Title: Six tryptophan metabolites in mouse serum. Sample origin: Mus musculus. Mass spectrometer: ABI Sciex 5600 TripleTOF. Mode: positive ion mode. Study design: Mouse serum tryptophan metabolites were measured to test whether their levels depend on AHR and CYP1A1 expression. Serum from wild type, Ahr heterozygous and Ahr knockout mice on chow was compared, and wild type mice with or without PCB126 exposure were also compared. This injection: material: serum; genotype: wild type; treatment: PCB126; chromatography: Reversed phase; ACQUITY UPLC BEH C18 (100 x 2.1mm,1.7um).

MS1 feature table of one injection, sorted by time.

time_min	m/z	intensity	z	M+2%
0.79	68.0114	2.6e3	-	-
0.87	110.0082	8.3e3	-	-
0.95	226.9513	5.2e4	-	-
0.95	158.9635	1.6e4	-	-
1.03	80.9472	5.0e3	-	-
1.07	203.0527	3.7e5	1	2
1.07	175.1192	1.5e4	-	-
1.07	169.0580	7.4e3	-	-
1.07	432.6952	5.6e3	-	-
1.07	372.7380	4.4e3	-	-
1.11	383.1172	1.6e5	1	-
1.11	325.1136	9.3e3	-	-
1.11	441.0756	8.0e3	-	-
1.11	97.0281	4.4e3	-	-
1.11	499.0348	3.7e3	-	-
1.11	127.0378	2.8e3	-	-
1.11	85.0278	2.8e3	-	-
1.11	616.9429	2.4e3	-	-
1.15	427.0956	1.8e4	-	-
1.15	449.0777	1.2e4	-	-
1.15	276.1204	6.2e3	-	-
1.15	443.0740	4.4e3	-	-
1.15	493.0433	3.6e3	-	-
1.15	298.1001	3.3e3	-	-
1.15	138.0541	2.9e3	-	-
1.19	116.0702	6.7e3	-	-
1.23	144.1014	3.7e4	-	-
1.23	187.0572	2.8e3	-	-
1.35	375.0547	3.3e3	-	-
1.35	112.0502	2.6e3	-	-
1.39	217.0684	2.2e4	-	-
1.43	613.1604	3.8e5	-	-
1.43	204.1231	2.3e5	1	1
1.43	307.0842	2.3e5	2	-
1.43	79.0206	7.5e4	1	8
1.43	182.0809	6.1e4	1	-
1.43	308.0848	4.7e4	2	-
1.43	118.0858	3.6e4	1	-
1.43	169.0354	2.6e4	-	-
1.43	150.0577	2.3e4	-	-
